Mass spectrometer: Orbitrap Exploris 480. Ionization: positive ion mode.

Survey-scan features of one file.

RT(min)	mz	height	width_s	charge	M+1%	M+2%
0.44	414.373	1.2e4	7	-	-	-
0.44	449.866	1.1e4	8	-	-	-
0.44	434.874	9.9e3	7	-	-	-
0.44	409.367	9.0e3	4	-	-	-
0.44	446.020	8.0e3	9	-	-	-
0.45	436.853	3.6e4	9	-	-	-
0.45	409.295	3.3e4	9	-	-	-
0.45	401.251	2.9e4	9	-	-	-
0.45	448.377	2.3e4	9	-	-	-
0.45	433.242	2.1e4	9	-	-	-
0.45	404.361	1.5e4	9	-	-	-
0.45	429.956	1.5e4	9	-	-	-
0.45	419.924	1.4e4	9	-	-	-
0.45	421.332	1.3e4	9	-	-	-
0.45	446.121	1.1e4	6	-	-	-
0.45	449.327	1.0e4	9	-	-	-
0.45	441.246	7.1e3	6	-	-	-
0.46	430.302	3.7e4	9	-	-	-
0.46	403.202	3.6e4	9	-	-	-
0.46	406.353	3.3e4	9	-	-	-
0.46	403.321	2.9e4	9	-	-	-
0.46	446.162	2.4e4	6	-	-	-
0.46	431.352	2.4e4	9	-	-	-
0.46	409.256	2.3e4	9	-	-	-
0.46	441.413	2.1e4	9	-	-	-
0.46	414.325	2.1e4	9	-	-	-
0.46	425.847	1.6e4	9	-	-	-
0.46	416.275	1.6e4	9	-	-	-
0.46	416.861	1.5e4	9	-	-	-
0.46	431.086	1.2e4	8	-	-	-
0.46	436.427	9.6e3	9	-	-	-
0.48	425.275	3.0e4	9	-	-	-
0.48	405.246	2.9e4	9	-	-	-
0.48	435.868	2.6e4	9	-	-	-
0.48	435.367	2.5e4	9	-	-	-
0.48	441.370	2.0e4	8	-	-	-
0.48	416.178	1.6e4	9	-	-	-
0.48	432.908	1.1e4	9	-	-	-
0.48	426.940	1.0e4	9	-	-	-
0.48	412.364	9.5e3	6	-	-	-
0.49	407.009	3.6e4	9	-	-	-
0.49	415.037	3.2e4	9	-	-	-
0.49	438.503	3.0e4	9	-	-	-
0.49	431.233	2.8e4	9	-	-	-
0.49	439.255	2.6e4	9	-	-	-
0.49	423.346	2.5e4	9	-	-	-
0.49	420.318	2.4e4	9	-	-	-
0.49	404.326	2.2e4	9	-	-	-
0.49	418.331	2.1e4	9	-	-	-
0.49	408.369	1.9e4	9	-	-	-
0.49	400.960	1.9e4	9	-	-	-
0.49	424.426	1.8e4	9	-	-	-
0.49	423.235	1.3e4	8	-	-	-
0.49	411.398	1.2e4	9	-	-	-
0.49	425.447	1.2e4	9	-	-	-
0.49	408.320	1.2e4	9	-	-	-
0.49	423.181	1.1e4	9	-	-	-
0.49	411.382	1.1e4	9	-	-	-
0.49	421.452	1.0e4	8	-	-	-
0.49	445.922	9.5e3	4	-	-	-
0.50	437.233	3.7e4	9	-	-	-
0.50	433.331	2.1e4	9	2	80	-
0.50	434.907	2.0e4	9	-	-	-
0.50	448.877	1.7e4	9	-	-	-
0.50	449.268	1.7e4	9	-	-	-
0.50	402.374	1.2e4	9	-	-	-
0.50	411.290	1.2e4	4	-	-	-
0.51	411.272	3.9e4	9	-	-	-
0.51	403.232	3.8e4	9	-	-	-
0.51	445.340	3.7e4	9	-	-	-
0.51	423.280	3.6e4	9	1	38	-
0.51	401.267	3.3e4	9	-	-	-
0.51	404.389	3.0e4	9	-	-	-
0.51	407.205	2.9e4	9	-	-	-
0.51	445.120	2.6e4	9	-	-	-
0.51	403.378	2.2e4	9	-	-	-
0.51	410.400	2.1e4	9	-	-	-
0.51	402.881	1.9e4	9	-	-	-
0.51	449.900	1.9e4	9	-	-	-
0.51	402.271	1.8e4	7	-	-	-
0.51	406.332	1.8e4	9	-	-	-
0.51	411.094	1.5e4	9	-	-	-
0.51	401.289	1.3e4	9	-	-	-
0.51	405.211	1.2e4	6	-	-	-
0.52	444.920	3.6e4	9	-	-	-
0.52	408.394	3.5e4	9	-	-	-
0.52	434.174	3.4e4	9	-	-	-
0.52	407.367	2.9e4	9	-	-	-
0.52	402.359	2.4e4	9	-	-	-
0.52	431.853	2.1e4	9	-	-	-
0.52	408.341	2.0e4	9	-	-	-
0.52	449.287	1.9e4	9	-	-	-
0.52	443.334	1.7e4	9	-	-	-
0.52	443.389	1.7e4	9	-	-	-
0.52	421.222	1.6e4	9	-	-	-
0.52	442.921	1.4e4	9	-	-	-
0.52	442.389	1.1e4	9	-	-	-
0.52	438.467	1.1e4	9	-	-	-
0.57	464.451	3.9e4	9	-	-	-
0.57	496.222	3.3e4	3	-	-	-
0.57	470.259	3.1e4	9	-	-	-
0.57	453.895	2.7e4	4	-	-	-
0.57	482.297	2.7e4	9	-	-	-
0.58	471.203	3.2e4	9	-	-	-
0.58	454.395	2.8e4	9	-	-	-
0.58	466.923	2.5e4	8	-	-	-
0.61	455.354	3.8e4	9	-	-	-
0.61	489.055	3.8e4	9	-	-	-
0.61	465.250	2.7e4	4	-	-	-
0.62	468.911	3.7e4	9	-	-	-
0.62	481.284	3.7e4	9	-	-	-
0.63	454.282	3.3e4	6	-	-	-
0.64	497.383	3.8e4	9	-	-	-
0.64	471.420	3.3e4	9	-	-	-
0.64	463.899	2.6e4	6	-	-	-
0.65	493.283	3.8e4	9	-	-	-
0.65	458.818	2.8e4	7	-	-	-
0.65	492.914	1.8e4	6	-	-	-
0.67	480.374	3.6e4	4	-	-	-
0.68	499.933	3.9e4	9	-	-	-
0.68	493.983	3.8e4	7	-	-	-
0.68	491.461	3.6e4	9	-	-	-
0.68	471.260	3.6e4	9	-	-	-
0.68	499.238	2.9e4	9	-	-	-
2.39	1046.658	3.5e4	9	-	-	-
2.40	1015.915	3.1e4	9	-	-	-
2.40	1014.409	2.7e4	9	-	-	-
2.40	1019.943	2.3e4	9	-	-	-
2.40	1024.678	2.1e4	4	-	-	-
2.41	1002.636	2.9e4	9	-	-	-
2.41	1042.061	2.8e4	9	-	-	-
2.41	1008.141	1.6e4	9	1	97	-
2.41	1006.031	1.4e4	9	-	-	-
2.42	1010.400	3.5e4	9	-	-	-
2.42	1047.879	3.0e4	9	2	158	-
2.42	1014.898	2.1e4	9	-	-	-
2.42	1010.595	1.9e4	9	-	-	-
2.42	1040.918	1.8e4	6	-	-	-
2.44	1020.784	3.8e4	9	-	-	-
2.44	1027.559	3.7e4	7	-	-	-
2.44	1021.805	3.6e4	6	-	-	-
2.44	1008.659	3.5e4	9	1	60	-
2.44	1014.826	3.2e4	9	-	-	-
2.44	1017.305	1.5e4	5	-	-	-
2.44	1007.276	1.5e4	6	-	-	-
2.45	1028.276	1.8e4	5	2	192	-
2.45	1032.343	1.8e4	9	-	-	-
2.46	1024.048	3.7e4	9	-	-	-
2.46	1024.492	3.6e4	9	-	-	-
2.46	1045.868	3.5e4	9	-	-	-
2.46	1029.697	3.2e4	9	-	-	-
2.46	1004.485	3.2e4	9	-	-	-
2.46	1028.844	2.9e4	9	-	-	-
2.46	1035.818	2.8e4	9	-	-	-
2.46	1048.492	2.4e4	9	-	-	-
2.46	1037.839	2.1e4	9	-	-	-
2.46	1005.568	1.8e4	9	2	147	-
2.47	1024.242	3.5e4	9	-	-	-
2.47	1004.060	2.5e4	6	-	-	-
2.47	1039.242	2.5e4	9	-	-	-
2.47	1013.316	2.4e4	5	-	-	-
2.47	1032.592	2.4e4	9	-	-	-
2.47	1014.254	2.4e4	9	-	-	-
2.47	1025.591	2.3e4	9	-	-	-
2.47	1004.696	2.1e4	7	-	-	-
2.47	1000.539	1.9e4	9	-	-	-
2.47	1026.492	1.9e4	6	-	-	-
2.47	1040.350	1.8e4	6	-	-	-
2.48	1022.038	3.6e4	9	-	-	-
2.48	1049.712	3.5e4	9	-	-	-
2.48	1013.684	2.8e4	4	-	-	-
2.48	1020.042	2.2e4	9	-	-	-
2.48	1030.581	2.0e4	4	-	-	-
2.48	1013.891	1.8e4	9	-	-	-
2.48	1012.528	1.7e4	6	-	-	-
2.48	1011.668	1.7e4	5	-	-	-
2.48	1012.411	9.7e3	9	-	-	-
2.49	1001.637	3.4e4	4	-	-	-
2.49	1012.038	3.3e4	9	-	-	-
2.49	1001.325	2.7e4	9	-	-	-
2.49	1008.034	2.6e4	9	-	-	-
2.49	1005.487	2.1e4	4	-	-	-
2.49	1023.584	1.8e4	6	-	-	-
2.49	1034.037	1.6e4	6	-	-	-
2.51	1044.805	3.1e4	9	-	-	-
2.51	1039.070	3.0e4	9	-	-	-
2.51	1038.464	3.0e4	9	-	-	-
2.51	1019.326	2.8e4	9	-	-	-
2.51	1044.862	2.7e4	9	2	125	-
2.51	1016.569	2.6e4	9	-	-	-
2.51	1026.260	2.6e4	4	-	-	-
2.51	1001.400	2.2e4	9	-	-	-
2.51	1025.490	2.1e4	9	-	-	-
2.51	1023.232	2.1e4	9	-	-	-
2.51	1031.397	1.7e4	9	-	-	-
2.51	1020.104	1.4e4	7	-	-	-
2.52	1025.052	2.8e4	6	-	-	-
2.52	1043.799	2.6e4	5	-	-	-
2.52	1028.565	2.3e4	9	1	102	-
2.52	1002.506	1.6e4	9	-	-	-
